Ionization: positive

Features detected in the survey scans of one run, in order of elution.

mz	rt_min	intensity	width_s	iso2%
129.020	1.69	1.5e1	4	-
121.065	1.70	3.2e1	13	-
166.058	1.71	5.0e1	13	-
275.991	1.71	3.8e1	11	-
143.955	1.72	1.7e1	5	-
322.579	1.73	2.2e1	5	-
524.191	1.73	5.0e1	10	-
348.066	1.79	6.7e1	3	-
128.953	1.80	2.2e1	7	-
696.079	1.81	5.6e1	3	-
538.134	1.81	4.3e1	5	-
190.072	1.81	3.0e1	4	-
172.061	1.81	1.6e1	3	-
278.566	1.82	2.9e1	6	-
816.266	1.82	2.4e1	3	-
290.569	1.82	1.5e1	4	-
794.051	1.82	1.4e1	3	-
279.073	1.83	1.3e1	4	-
205.036	1.85	4.3e1	8	-
205.120	1.86	2.0e1	3	-
166.063	1.87	6.1e1	3	-
230.159	1.87	1.4e1	6	-
298.566	1.88	6.3e1	3	-
275.018	1.88	6.0e1	4	-
119.048	1.88	4.9e1	4	-
245.061	1.88	3.0e1	3	-
409.084	1.89	2.7e1	7	-
152.055	1.89	4.8e1	4	-
213.981	1.89	2.7e1	5	-
279.094	1.89	2.7e1	4	-
219.052	1.89	2.3e1	5	-
241.155	1.90	6.4e1	12	-
260.164	1.90	4.7e1	5	-
159.027	1.90	3.6e1	7	-
247.126	1.91	3.9e1	7	-
102.094	1.91	2.0e1	3	-
188.052	1.91	1.9e1	3	-
128.952	1.92	2.0e1	4	-
142.049	1.93	4.4e1	5	-
189.120	1.93	3.8e1	3	-
219.046	1.93	2.3e1	4	-
169.011	1.94	4.5e1	4	-
449.221	1.95	1.9e1	4	-
260.159	1.96	5.3e1	4	-
137.065	1.97	3.8e1	4	-
229.156	1.99	5.7e1	8	-
916.295	1.99	2.6e1	3	-
130.967	2.00	3.2e1	6	-
237.090	2.00	2.3e1	4	-
141.959	2.00	6.5e1	10	-
158.961	2.00	4.5e1	6	-
128.949	2.00	2.4e1	4	-
649.216	2.01	2.3e1	4	-
114.972	2.01	1.4e1	5	-
258.143	2.03	4.3e1	3	-
275.989	2.03	1.5e1	10	-
288.201	2.04	3.7e1	3	-
385.248	2.04	2.7e1	3	-
116.070	2.04	2.6e1	7	-
193.125	2.04	2.4e1	4	-
133.105	2.05	6.7e1	4	-
364.053	2.05	1.4e1	4	-
186.076	2.05	2.2e1	3	-
308.092	2.05	1.6e1	2	-
239.107	2.09	3.7e1	4	-
171.110	2.09	1.3e1	3	-
334.161	2.11	6.6e1	4	-
347.105	2.11	3.2e1	3	-
184.061	2.12	5.3e1	5	-
102.090	2.13	2.2e1	12	-
123.040	2.14	2.0e1	4	-
130.048	2.14	1.6e1	7	-
422.108	2.15	2.7e1	4	-
111.021	2.16	1.6e1	6	-
230.161	2.16	2.6e1	4	-
478.103	2.17	5.5e1	4	-
568.146	2.19	2.6e1	4	-
158.957	2.20	5.8e1	5	-
481.102	2.20	1.9e1	5	-
111.017	2.20	1.6e1	9	-
268.106	2.21	2.5e1	3	-
269.111	2.23	4.1e1	3	-
128.952	2.24	4.0e1	15	-
179.079	2.24	1.5e1	4	-
491.198	2.26	1.3e1	6	-
351.101	2.27	6.1e1	2	-
160.077	2.27	3.9e1	3	-
306.042	2.27	2.2e1	4	-
335.129	2.27	4.3e1	4	-
151.095	2.27	2.5e1	3	-
356.018	2.29	2.1e1	4	-
209.041	2.29	1.9e1	5	-
109.027	2.30	1.6e1	4	-
538.129	2.31	4.3e1	4	-
347.192	2.31	2.0e1	4	-
130.045	2.32	1.5e1	8	-
388.215	2.33	4.0e1	4	-
346.194	2.33	1.7e1	3	-
283.129	2.34	6.7e1	3	-
130.967	2.35	4.2e1	24	-
374.108	2.36	5.7e1	2	-
162.018	2.37	1.9e1	6	-
179.051	2.38	3.4e1	4	-
215.139	2.40	2.9e1	7	-
114.969	2.40	1.5e1	17	-
141.955	2.41	5.6e1	5	-
305.116	2.42	4.6e1	3	-
121.082	2.43	1.5e1	3	-
389.198	2.44	1.4e1	3	-
111.020	2.46	2.1e1	8	-
130.965	2.47	3.8e1	12	-
186.953	2.47	2.1e1	5	-
116.070	2.49	2.6e1	5	-
102.093	2.49	1.9e1	3	-
219.965	2.50	6.7e1	4	-
247.962	2.50	4.9e1	3	-
180.083	2.51	2.2e1	3	-
149.058	2.55	5.0e1	3	-
452.174	2.55	3.0e1	5	-
102.088	2.55	2.4e1	4	-
107.046	2.55	1.4e1	4	-
745.373	2.56	3.2e1	3	-
130.967	2.59	3.6e1	17	-
338.107	2.60	4.4e1	6	-
452.160	2.61	3.1e1	5	-
369.105	2.61	1.7e1	3	-
186.957	2.63	2.8e1	6	-
228.140	2.64	2.3e1	5	-
385.118	2.65	4.9e1	4	-
155.031	2.66	5.4e1	3	-
382.169	2.66	4.8e1	2	-
195.122	2.66	4.1e1	3	-
128.947	2.66	3.0e1	3	-
111.020	2.66	2.8e1	11	-
202.106	2.71	6.4e1	3	-
242.099	2.71	3.6e1	3	-
158.959	2.72	6.3e1	8	-
201.119	2.73	3.9e1	3	-
286.178	2.73	1.4e1	5	-
186.959	2.76	2.4e1	5	-
246.143	2.77	4.5e1	3	-
159.026	2.77	6.6e1	3	-
274.175	2.77	2.8e1	3	-
289.971	2.77	1.4e1	4	-
141.957	2.78	6.3e1	4	-
260.154	2.78	4.5e1	4	-
157.131	2.78	2.6e1	3	-
143.115	2.78	1.7e1	3	-
322.210	2.79	4.0e1	3	-
128.950	2.81	3.7e1	10	-
330.994	2.84	3.9e1	2	-
527.026	2.84	1.7e1	5	-
132.100	2.85	4.9e1	4	-
275.017	2.85	2.4e1	5	-
231.973	2.86	3.0e1	5	-
281.102	2.87	5.0e1	3	-
363.160	2.91	4.6e1	4	-
360.212	2.91	3.7e1	4	-
186.956	2.91	2.4e1	6	-
344.175	2.91	1.7e1	4	-
335.107	2.93	5.9e1	2	-
135.099	2.93	3.3e1	5	-
350.063	2.93	5.7e1	4	-
155.001	2.93	2.7e1	9	-
128.953	2.94	4.0e1	9	-
154.995	2.94	2.5e1	12	-
130.969	2.95	4.1e1	5	-
186.961	2.95	2.5e1	6	-
332.222	2.96	3.5e1	5	-
102.091	3.00	3.1e1	53	-
146.060	3.01	2.6e1	2	-
373.241	3.03	2.2e1	3	-
158.003	3.03	1.4e1	4	-
111.019	3.04	2.9e1	18	-
128.949	3.04	3.4e1	3	-
501.125	3.04	3.0e1	4	-
700.152	3.05	4.5e1	3	-
217.073	3.05	2.4e1	4	-
186.953	3.08	2.8e1	7	-
116.067	3.09	1.7e1	6	-
149.042	3.09	2.1e1	3	-
236.146	3.09	2.1e1	4	-
128.954	3.10	3.3e1	5	-
111.016	3.12	2.8e1	6	-
348.169	3.12	1.8e1	3	-
420.134	3.15	2.4e1	2	-
111.984	3.15	1.5e1	7	-
701.148	3.16	1.7e1	4	-
128.950	3.17	3.7e1	7	-
159.088	3.20	2.1e1	3	-
406.131	3.22	6.4e1	3	-
186.955	3.22	2.5e1	16	-
427.067	3.22	2.5e1	3	-
267.131	3.23	5.2e1	3	-
420.141	3.23	5.2e1	2	-
389.233	3.23	2.0e1	4	-
599.161	3.24	5.3e1	3	-
166.086	3.24	2.0e1	4	-
290.173	3.24	1.5e1	2	-
115.073	3.26	2.0e1	2	-
743.195	3.27	4.3e1	4	-
420.131	3.31	4.1e1	4	-
114.972	3.31	1.5e1	4	-
436.151	3.31	2.9e1	3	-
513.050	3.32	4.2e1	2	-
130.968	3.32	3.6e1	7	-
195.062	3.32	3.1e1	3	-
209.151	3.35	4.6e1	2	-
343.201	3.35	1.5e1	2	-
111.017	3.36	2.4e1	6	-
916.223	3.37	5.1e1	2	-
581.136	3.37	2.7e1	3	-
459.169	3.37	2.2e1	3	-
405.210	3.37	1.7e1	2	-
524.734	3.37	5.3e1	4	-
154.993	3.38	2.0e1	5	-
110.019	3.39	1.4e1	3	-
552.249	3.40	4.6e1	3	-
147.041	3.42	4.4e1	2	-
111.019	3.44	2.9e1	7	-
154.996	3.44	2.1e1	8	-
581.140	3.44	1.9e1	3	-
693.071	3.47	5.8e1	3	-
197.080	3.47	4.1e1	4	-
112.014	3.47	1.4e1	5	-
130.966	3.48	4.8e1	25	-
583.162	3.50	5.3e1	3	-
757.197	3.50	2.3e1	3	-
433.229	3.52	3.6e1	4	-
339.108	3.53	2.4e1	5	-
316.225	3.53	1.5e1	3	-
457.109	3.54	5.8e1	4	-
529.992	3.54	1.7e1	4	-
603.280	3.54	1.3e1	4	-
233.978	3.55	4.8e1	5	-
293.115	3.58	5.3e1	3	-
295.124	3.58	3.6e1	3	-
597.143	3.59	4.5e1	5	-
634.063	3.59	4.4e1	4	-
437.171	3.59	2.2e1	3	-
925.129	3.59	1.4e1	4	-
1216.202	3.60	5.1e1	2	-
635.064	3.60	4.7e1	4	-
680.063	3.60	4.6e1	3	-
338.548	3.61	2.9e1	4	-
130.159	3.62	1.6e1	4	-
382.243	3.64	1.5e1	3	-
728.193	3.64	3.3e1	3	-
565.158	3.64	2.6e1	4	-
295.162	3.65	5.4e1	2	-
182.975	3.65	1.3e1	3	-
444.209	3.66	4.8e1	4	-
450.115	3.66	4.1e1	4	-
445.219	3.66	1.8e1	3	-
718.320	3.67	1.9e1	4	-
147.043	3.69	5.5e1	3	-
263.143	3.70	2.7e1	4	-
437.200	3.72	5.9e1	3	-
186.955	3.72	2.7e1	8	-
102.091	3.72	2.4e1	42	-
128.952	3.74	4.2e1	40	-
141.956	3.75	6.0e1	8	-
130.966	3.75	3.9e1	14	-
451.119	3.77	3.9e1	2	-
433.107	3.77	3.4e1	4	-
111.019	3.77	3.1e1	7	-
266.164	3.78	2.2e1	2	-
667.099	3.78	1.9e1	3	-
332.214	3.79	2.2e1	3	-
682.090	3.79	1.6e1	3	-
607.598	3.80	6.4e1	6	-
681.075	3.80	5.8e1	5	-
680.057	3.80	5.8e1	6	-
609.111	3.80	3.1e1	3	-
675.099	3.80	2.2e1	6	-
614.141	3.81	4.6e1	3	-
102.094	3.81	2.0e1	6	-
683.066	3.81	1.9e1	4	-
924.634	3.81	1.7e1	5	-
1794.350	3.81	1.7e1	6	-
263.141	3.83	1.3e1	7	-
158.959	3.84	6.2e1	3	-
925.160	3.84	2.0e1	2	-
349.137	3.84	1.5e1	4	-
547.580	3.85	1.8e1	3	-
634.551	3.85	1.7e1	5	-
599.605	3.86	3.0e1	2	-
288.194	3.86	2.3e1	2	-
302.200	3.87	2.5e1	4	-
1201.209	3.87	2.1e1	2	-
986.301	3.87	1.6e1	6	-
1183.220	3.88	6.2e1	3	-
592.104	3.88	5.4e1	2	-
587.126	3.88	4.6e1	3	-
445.114	3.88	3.0e1	2	-
154.993	3.90	1.4e1	4	-
385.128	3.91	5.7e1	4	-
659.118	3.91	1.9e1	4	-
633.138	3.92	4.7e1	5	-
627.153	3.92	6.4e1	4	-
614.621	3.92	4.8e1	3	-
1886.362	3.92	2.4e1	2	-
710.094	3.93	1.7e1	4	-
447.093	3.94	3.6e1	6	-
179.072	3.95	2.1e1	4	-
186.961	3.96	2.3e1	5	-
339.110	3.96	1.5e1	4	-
141.959	3.97	6.0e1	22	-
130.965	3.97	3.4e1	16	-
632.300	3.99	1.8e1	4	-
442.130	4.01	3.9e1	3	-
263.132	4.01	2.4e1	6	-
111.020	4.02	3.3e1	10	-
155.073	4.02	2.1e1	4	-
111.983	4.02	1.6e1	3	-
115.967	4.02	1.4e1	7	-
128.951	4.03	3.9e1	12	-
403.259	4.03	2.2e1	5	-
580.138	4.03	1.8e1	5	-
592.103	4.05	4.7e1	3	-
433.115	4.06	6.2e1	4	-
587.139	4.06	4.5e1	4	-
452.224	4.06	3.8e1	3	-
587.128	4.07	5.5e1	3	-
664.079	4.07	5.0e1	3	-
708.053	4.07	2.5e1	3	-
437.983	4.08	3.3e1	3	-
613.146	4.09	3.4e1	4	-
592.259	4.09	1.9e1	4	-
322.176	4.10	6.0e1	4	-
401.159	4.11	3.0e1	3	-
130.970	4.12	3.6e1	5	-
169.050	4.13	2.6e1	3	-
159.100	4.13	4.4e1	3	-
461.258	4.13	1.9e1	4	-
1068.175	4.13	1.8e1	3	-
620.073	4.14	2.4e1	5	-
1748.358	4.15	3.9e1	3	-
1151.277	4.15	3.5e1	3	-
502.264	4.15	1.6e1	3	-
664.077	4.16	5.9e1	4	-
587.130	4.16	5.7e1	6	-
592.615	4.16	4.4e1	3	-
445.110	4.16	3.7e1	4	-
593.602	4.16	2.8e1	4	-
619.067	4.17	5.2e1	5	-
330.546	4.17	3.8e1	2	-
901.148	4.17	1.7e1	5	-
159.103	4.19	3.9e1	2	-
758.212	4.19	3.5e1	2	-
335.125	4.19	1.7e1	3	-
331.159	4.19	1.7e1	6	-
484.232	4.21	2.2e1	3	-
369.117	4.21	2.0e1	3	-
655.182	4.22	4.6e1	3	-
177.053	4.22	3.7e1	4	-
581.142	4.22	2.5e1	6	-
141.957	4.24	5.5e1	9	-
332.110	4.25	5.1e1	3	-
169.053	4.25	2.4e1	4	-
595.525	4.28	6.1e1	4	-
1836.395	4.28	5.5e1	3	89
1228.265	4.28	1.4e1	3	-
1190.317	4.29	5.7e1	3	-
650.082	4.30	5.2e1	5	-
1839.375	4.30	2.8e1	3	-
945.658	4.30	1.9e1	5	-
633.123	4.30	3.9e1	6	-
1213.264	4.30	1.8e1	4	-
666.209	4.31	3.7e1	4	-
102.094	4.31	2.0e1	10	-
578.156	4.32	2.7e1	4	-
623.132	4.32	1.7e1	3	-
482.224	4.33	5.7e1	5	-
787.214	4.33	3.9e1	3	-
128.953	4.33	3.4e1	17	-
115.963	4.33	1.9e1	2	-
141.960	4.34	6.4e1	6	-
154.999	4.35	2.3e1	4	-
112.014	4.35	1.6e1	4	-
593.149	4.35	5.9e1	3	-
612.161	4.35	4.8e1	5	-
741.200	4.36	6.2e1	4	-
756.186	4.38	6.8e1	3	-
810.098	4.38	6.1e1	3	-
536.225	4.38	5.6e1	4	-
518.210	4.38	5.2e1	3	-
755.169	4.39	5.3e1	3	-
795.148	4.39	1.5e1	3	-
631.217	4.41	2.8e1	3	-
623.105	4.41	1.9e1	3	-
819.190	4.41	6.3e1	4	-
647.151	4.41	5.9e1	6	-
786.207	4.41	2.3e1	3	-
802.190	4.41	1.9e1	3	-
1305.254	4.42	4.6e1	3	-
843.122	4.42	1.8e1	3	-
680.079	4.43	4.4e1	4	-
840.124	4.43	3.4e1	5	-
918.388	4.43	1.5e1	7	-
